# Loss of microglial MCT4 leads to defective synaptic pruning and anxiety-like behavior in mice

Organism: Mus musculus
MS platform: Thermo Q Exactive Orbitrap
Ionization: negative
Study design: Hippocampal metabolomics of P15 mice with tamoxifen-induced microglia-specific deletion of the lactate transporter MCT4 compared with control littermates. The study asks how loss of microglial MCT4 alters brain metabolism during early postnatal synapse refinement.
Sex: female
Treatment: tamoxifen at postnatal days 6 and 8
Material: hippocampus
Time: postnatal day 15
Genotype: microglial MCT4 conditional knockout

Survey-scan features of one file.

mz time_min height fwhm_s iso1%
96.008 3.31 3.6e4 8 -
144.043 3.31 3.6e4 9 -
167.035 3.31 3.6e4 9 -
171.030 3.31 3.6e4 9 -
172.025 3.31 3.5e4 9 -
199.073 3.31 3.1e4 17 -
94.040 3.31 3.1e4 11 -
210.078 3.31 3.1e4 17 -
157.014 3.31 3.0e4 9 -
144.030 3.31 3.0e4 9 -
205.072 3.31 2.9e4 33 -
177.077 3.31 2.9e4 17 -
237.089 3.31 2.8e4 17 -
160.050 3.31 2.8e4 9 -
175.025 3.31 2.7e4 9 -
148.014 3.31 2.7e4 9 -
202.073 3.31 2.7e4 13 -
79.016 3.31 2.7e4 9 -
185.046 3.31 2.7e4 9 -
188.093 3.31 2.6e4 14 -
137.045 3.31 2.6e4 16 -
187.073 3.31 2.6e4 9 -
67.029 3.31 2.5e4 12 -
151.025 3.31 2.4e4 6 -
227.104 3.31 2.3e4 33 -
195.041 3.31 2.3e4 9 -
162.077 3.31 2.2e4 12 -
164.045 3.31 2.0e4 11 -
161.009 3.31 2.0e4 8 -
183.041 3.31 2.0e4 9 -
146.022 3.31 1.9e4 7 -
177.041 3.31 1.8e4 8 -
176.057 3.31 1.8e4 8 -
165.077 3.31 1.8e4 17 -
148.025 3.31 1.8e4 11 -
194.046 3.31 1.8e4 9 -
149.009 3.31 1.7e4 9 -
216.088 3.31 1.7e4 13 -
119.047 3.31 1.6e4 11 -
115.029 3.31 1.5e4 11 -
155.022 3.31 1.5e4 9 -
207.042 3.31 1.5e4 27 -
197.046 3.31 1.5e4 10 -
208.062 3.31 1.4e4 9 -
140.045 3.31 1.4e4 16 -
211.037 3.31 1.4e4 14 -
241.084 3.31 1.3e4 12 -
243.099 3.31 1.3e4 16 -
170.035 3.31 1.3e4 10 -
224.093 3.31 1.3e4 18 -
191.056 3.31 1.2e4 17 -
187.025 3.31 1.2e4 8 -
154.040 3.31 1.2e4 12 -
228.088 3.31 1.2e4 13 -
236.069 3.31 1.1e4 13 -
222.078 3.31 1.1e4 32 -
77.013 3.31 1.1e4 9 -
239.068 3.31 1.1e4 9 -
176.093 3.31 1.1e4 32 -
187.036 3.31 1.1e4 6 -
135.055 3.31 1.0e4 17 -
214.036 3.31 1.0e4 5 -
174.030 3.31 1.0e4 13 -
279.111 3.31 1.0e4 8 -
164.057 3.31 9.6e3 3 -
84.019 3.31 9.6e3 24 -
176.045 3.31 9.6e3 11 -
201.052 3.31 9.6e3 15 -
167.020 3.31 9.4e3 9 -
149.034 3.31 9.1e3 5 -
193.072 3.31 9.0e3 16 -
113.034 3.31 9.0e3 6 -
111.055 3.31 8.9e3 4 -
188.020 3.31 7.9e3 8 -
105.008 3.31 1.1e4 11 -
97.003 3.33 9.5e4 8 -
68.013 3.33 8.2e4 11 -
102.008 3.33 6.8e4 9 -
65.997 3.33 6.7e4 8 -
98.023 3.33 4.3e4 9 -
150.030 3.33 3.5e4 9 -
115.013 3.33 3.0e4 11 -
84.008 3.33 2.7e4 12 -
162.041 3.33 2.1e4 9 -
85.003 3.33 1.9e4 6 -
178.061 3.33 1.5e4 32 -
109.998 3.33 1.5e4 13 -
126.029 3.33 1.2e4 14 -
179.056 3.33 1.2e4 8 -
99.990 3.33 1.2e4 7 -
151.061 3.33 1.1e4 27 -
100.014 3.33 1.1e4 3 -
139.025 3.33 1.1e4 10 -
105.019 3.33 1.1e4 10 -
158.022 3.33 9.0e3 7 -
123.006 3.33 8.6e3 4 -
228.100 3.33 8.5e3 13 -
170.022 3.33 7.8e3 6 -
192.077 3.33 7.5e3 6 -
136.998 3.33 7.1e3 4 -
124.998 3.33 7.0e3 4 -
132.030 3.34 2.9e4 9 -
132.006 3.34 1.7e4 8 -
225.052 3.34 1.4e4 14 -
202.036 3.34 1.4e4 14 -
145.038 3.34 1.2e4 18 -
204.052 3.34 9.0e3 15 -
112.014 3.34 6.9e3 6 -
239.104 3.35 2.1e4 18 -
174.066 3.35 9.0e3 33 -
118.014 3.35 7.9e3 7 -
192.031 3.35 6.8e3 10 -
189.077 3.36 2.4e4 17 -
149.993 3.36 6.7e3 4 -
121.028 3.37 5.6e4 8 -
152.001 3.37 9.5e3 33 -
618.484 3.37 8.0e3 8 -
249.089 3.37 7.4e3 4 -
172.957 3.37 7.1e3 3 -
407.265 3.37 6.9e3 5 -
536.407 3.37 6.8e3 4 -
313.164 3.37 6.4e3 4 -
136.990 3.37 6.3e3 4 -
106.047 3.37 5.8e3 2 -
160.910 3.38 4.5e4 78 -
312.172 3.38 2.0e4 18 -
528.273 3.38 1.1e4 14 -
132.953 3.38 8.5e3 9 -
369.257 3.38 8.2e3 9 -
641.570 3.38 7.2e3 6 -
78.917 3.39 8.1e3 39 -
451.324 3.39 7.6e3 9 -
242.985 3.39 5.1e3 6 -
326.187 3.39 1.7e4 17 -
223.118 3.40 7.8e3 23 -
241.217 3.40 6.9e3 7 -
207.011 3.40 6.2e3 9 -
125.899 3.42 1.2e4 13 -
241.108 3.43 6.0e3 6 -
445.371 3.43 5.5e4 3 25
149.082 3.43 1.1e4 20 -
114.018 3.43 1.0e4 18 -
199.097 3.43 7.6e3 17 -
226.073 3.43 7.0e3 4 -
99.044 3.43 6.2e3 7 -
379.252 3.44 8.1e4 3 26
319.240 3.44 4.8e4 2 -
329.269 3.44 3.7e4 2 -
757.656 3.44 2.0e4 3 54
128.011 3.44 1.9e4 2 -
321.238 3.44 1.6e4 2 -
227.068 3.44 1.2e4 6 -
589.469 3.44 8.9e3 2 -
255.087 3.44 8.9e3 14 -
214.036 3.44 8.0e3 4 -
298.156 3.44 7.6e3 11 -
68.174 3.44 6.4e3 2 -
85.028 3.44 6.3e3 3 -
239.092 3.44 5.6e3 3 -
339.199 3.45 4.9e4 18 -
678.552 3.45 3.9e4 24 -
293.179 3.45 3.3e4 42 -
679.547 3.45 3.1e4 24 -
257.103 3.45 9.7e3 38 -
453.271 3.45 8.8e3 9 -
276.053 3.45 7.7e3 12 -
216.853 3.45 7.6e3 7 -
230.104 3.45 6.4e3 4 -
655.456 3.45 6.1e3 6 -
325.184 3.46 9.2e4 18 -
121.028 3.46 6.1e4 4 -
443.242 3.46 5.1e4 25 26
158.911 3.46 4.9e4 79 -
180.033 3.46 3.7e4 13 -
168.988 3.46 2.6e4 73 -
393.296 3.46 1.5e4 27 -
236.096 3.46 1.3e4 19 -
569.328 3.46 1.2e4 28 -
653.459 3.46 1.2e4 28 -
547.421 3.46 9.7e3 29 -
279.233 3.46 9.6e3 16 -
222.120 3.46 8.9e3 17 -
273.134 3.46 8.6e3 10 -
701.539 3.46 8.0e3 7 -
485.271 3.46 6.9e3 7 -
309.280 3.46 9.4e4 2 21
201.052 3.50 6.8e3 3 -
306.200 3.52 1.1e4 38 -
755.526 3.52 1.0e4 27 -
618.484 3.52 7.8e3 10 -
536.407 3.52 7.7e3 8 -
641.568 3.52 6.0e3 4 -
277.051 3.53 4.1e4 29 -
180.033 3.53 2.9e4 4 -
409.311 3.53 1.9e4 2 -
80.915 3.53 1.0e4 43 -
105.019 3.53 9.9e3 14 -
113.034 3.53 8.4e3 8 -
140.009 3.53 8.2e3 5 -
228.100 3.53 7.0e3 6 -
199.081 3.53 5.8e3 6 -
132.019 3.54 1.0e5 12 -
69.008 3.54 9.8e4 15 -
155.035 3.54 9.4e4 13 -
133.014 3.54 9.1e4 12 -
107.024 3.54 9.0e4 15 -
145.014 3.54 8.7e4 15 -
66.008 3.54 8.6e4 9 -
94.003 3.54 8.3e4 10 -
97.003 3.54 7.8e4 10 -
80.000 3.54 7.5e4 9 -
173.045 3.54 7.4e4 41 -
89.013 3.54 7.3e4 10 -
95.024 3.54 7.2e4 15 -
102.008 3.54 7.0e4 5 -
103.016 3.54 6.8e4 4 -
156.030 3.54 6.6e4 12 -
144.019 3.54 6.4e4 13 -
65.997 3.54 6.2e4 8 -
110.034 3.54 6.0e4 16 -
82.039 3.54 5.4e4 10 -
136.014 3.54 4.1e4 15 -
133.998 3.54 4.1e4 12 -
109.003 3.54 4.0e4 10 -
128.011 3.54 3.9e4 4 -
172.025 3.54 3.9e4 12 -
158.035 3.54 3.8e4 13 -
96.008 3.54 3.5e4 8 -
188.057 3.54 3.4e4 16 -
111.018 3.54 3.4e4 15 -
121.998 3.54 3.1e4 10 -
157.014 3.54 3.1e4 12 -
108.055 3.54 3.1e4 15 -
198.041 3.54 3.0e4 15 -
98.034 3.54 2.9e4 10 -
167.035 3.54 2.9e4 12 -
121.003 3.54 2.8e4 11 -
131.011 3.54 2.7e4 12 -
148.014 3.54 2.7e4 15 -
132.030 3.54 2.6e4 12 -
160.025 3.54 2.5e4 12 -
183.030 3.54 2.3e4 13 -
181.051 3.54 2.2e4 16 -
209.057 3.54 2.1e4 13 -
160.014 3.54 2.1e4 9 -
165.040 3.54 2.1e4 12 -
114.008 3.54 2.0e4 14 -
146.022 3.54 1.8e4 12 -
125.034 3.54 1.8e4 15 -
128.024 3.54 1.8e4 12 -
185.057 3.54 1.8e4 15 -
149.009 3.54 1.7e4 15 -
148.033 3.54 1.7e4 20 -
96.019 3.54 1.6e4 15 -
211.037 3.54 1.4e4 15 -
105.032 3.54 1.4e4 12 -
105.008 3.54 1.4e4 14 -
145.027 3.54 1.4e4 16 -
160.038 3.54 1.4e4 29 -
115.029 3.54 1.3e4 15 -
187.025 3.54 1.2e4 17 -
152.045 3.54 1.2e4 15 -
123.038 3.54 1.2e4 16 -
156.019 3.54 1.1e4 15 -
170.010 3.54 1.0e4 15 -
170.022 3.54 1.0e4 11 -
100.014 3.54 9.9e3 12 -
187.036 3.54 9.4e3 11 -
149.034 3.54 9.4e3 5 -
224.057 3.54 9.2e3 11 -
77.013 3.54 9.0e3 19 -
84.019 3.54 8.8e3 15 -
160.033 3.54 8.6e3 11 -
112.014 3.54 8.3e3 7 -
176.045 3.54 8.0e3 16 -
226.073 3.54 7.8e3 13 -
124.998 3.54 7.6e3 8 -
139.014 3.54 7.4e3 7 -
125.017 3.54 6.9e3 7 -
279.111 3.54 6.6e3 4 -
255.100 3.54 6.6e3 4 -
212.068 3.55 6.4e3 9 -
680.549 3.56 1.4e4 27 -
419.151 3.56 1.4e4 26 -
677.549 3.57 7.4e4 25 -
305.197 3.57 6.4e4 30 -
121.059 3.57 1.5e4 15 -
215.104 3.57 1.1e4 15 -
167.020 3.57 9.0e3 12 -
701.540 3.57 6.3e3 4 -
143.035 3.57 8.6e4 15 -
142.015 3.57 4.8e4 13 -
168.030 3.57 3.9e4 13 -
196.062 3.57 3.9e4 16 -
171.030 3.57 3.9e4 15 -
175.061 3.57 3.8e4 15 -
160.062 3.57 3.5e4 16 -
140.024 3.57 2.9e4 9 -
187.061 3.57 2.8e4 32 -
144.030 3.57 2.5e4 15 -
133.039 3.57 2.5e4 15 -
200.057 3.57 2.4e4 15 -
135.019 3.57 2.3e4 16 -
169.014 3.57 2.0e4 15 -
166.015 3.57 2.0e4 12 -
445.238 3.57 1.8e4 24 -
189.041 3.57 1.6e4 15 -
210.041 3.57 1.2e4 12 -
264.100 3.57 1.2e4 15 -
129.044 3.57 1.2e4 13 -
204.088 3.57 1.1e4 15 -
172.050 3.57 1.1e4 10 -
174.030 3.57 1.0e4 15 -
187.081 3.57 1.0e4 16 -
239.068 3.57 1.0e4 14 -
237.052 3.57 1.0e4 28 -
201.041 3.57 9.9e3 10 -
236.069 3.57 9.7e3 14 -
183.054 3.57 8.1e3 12 -
278.116 3.57 7.6e3 8 -
145.998 3.57 6.4e3 2 -
369.257 3.57 5.9e3 3 -
117.044 3.58 7.6e3 11 -
85.028 3.58 6.1e3 4 -
107.011 3.59 5.4e4 12 -
79.016 3.59 2.0e4 15 -
104.011 3.59 1.8e4 14 -
106.016 3.59 1.6e4 5 -
158.022 3.59 8.5e3 15 -
276.029 3.61 2.8e4 5 -
125.899 3.61 2.1e4 10 -
116.933 3.61 1.7e4 4 -
279.029 3.61 1.6e4 5 -
214.036 3.61 9.3e3 11 -
277.013 3.61 7.8e3 3 -
201.052 3.61 7.7e3 10 -
109.022 3.61 7.4e3 8 -
100.998 3.62 8.6e4 12 -
98.011 3.62 2.6e4 5 -
82.016 3.62 1.9e4 12 -
118.917 3.62 1.9e4 5 -
81.044 3.62 1.4e4 16 -
133.027 3.62 9.8e3 15 -
204.052 3.62 9.7e3 15 -
99.990 3.62 9.6e3 14 -
188.020 3.62 9.2e3 9 -
140.009 3.62 8.9e3 8 -
139.025 3.62 8.8e3 15 -
94.011 3.62 8.7e3 14 -
200.020 3.62 7.1e3 9 -
137.009 3.62 6.7e3 3 -
128.011 3.62 3.2e4 6 -
223.037 3.62 8.1e3 14 -
169.026 3.62 7.9e3 6 -
142.022 3.63 9.1e3 12 -
184.025 3.65 2.6e4 13 -
129.032 3.65 1.9e4 11 -
194.046 3.65 1.7e4 12 -
216.052 3.65 1.0e4 14 -
173.033 3.65 8.3e3 3 -
279.111 3.65 6.9e3 5 -
341.174 3.68 8.8e4 25 18
121.028 3.68 5.6e4 12 -
151.061 3.68 8.7e3 4 -
618.484 3.68 8.2e3 6 -
641.569 3.68 7.6e3 8 -
344.173 3.68 6.3e3 5 -
105.959 3.68 6.2e3 4 -
111.055 3.68 4.8e3 4 -
84.027 3.69 2.2e4 6 -
167.020 3.69 6.6e3 3 -
164.082 3.69 6.4e3 5 -
180.077 3.69 5.8e3 2 -
366.221 3.70 2.2e4 49 -
224.068 3.70 1.0e4 9 -
123.006 3.70 1.0e4 13 -
148.070 3.70 9.6e3 6 -
191.093 3.70 8.4e3 16 -
222.120 3.70 8.3e3 10 -
241.217 3.70 7.2e3 11 -
139.014 3.70 6.4e3 5 -
193.072 3.70 6.0e3 4 -
343.170 3.71 3.4e4 24 -
407.265 3.71 8.3e3 12 -
98.023 3.71 4.5e4 4 -
230.104 3.71 6.1e3 4 -
367.214 3.71 5.8e3 5 -
425.185 3.72 1.5e4 39 -
112.998 3.72 1.5e4 7 -
112.987 3.72 6.4e3 5 -
467.286 3.73 3.2e4 29 31
97.064 3.73 2.0e4 6 -
617.482 3.73 2.0e4 5 -
180.033 3.73 1.3e4 3 -
130.930 3.73 1.0e4 4 -
536.407 3.73 7.4e3 3 -
155.978 3.73 5.7e3 4 -
135.944 3.74 9.9e4 5 -
118.931 3.74 7.2e4 20 -
520.393 3.74 3.6e4 3 -
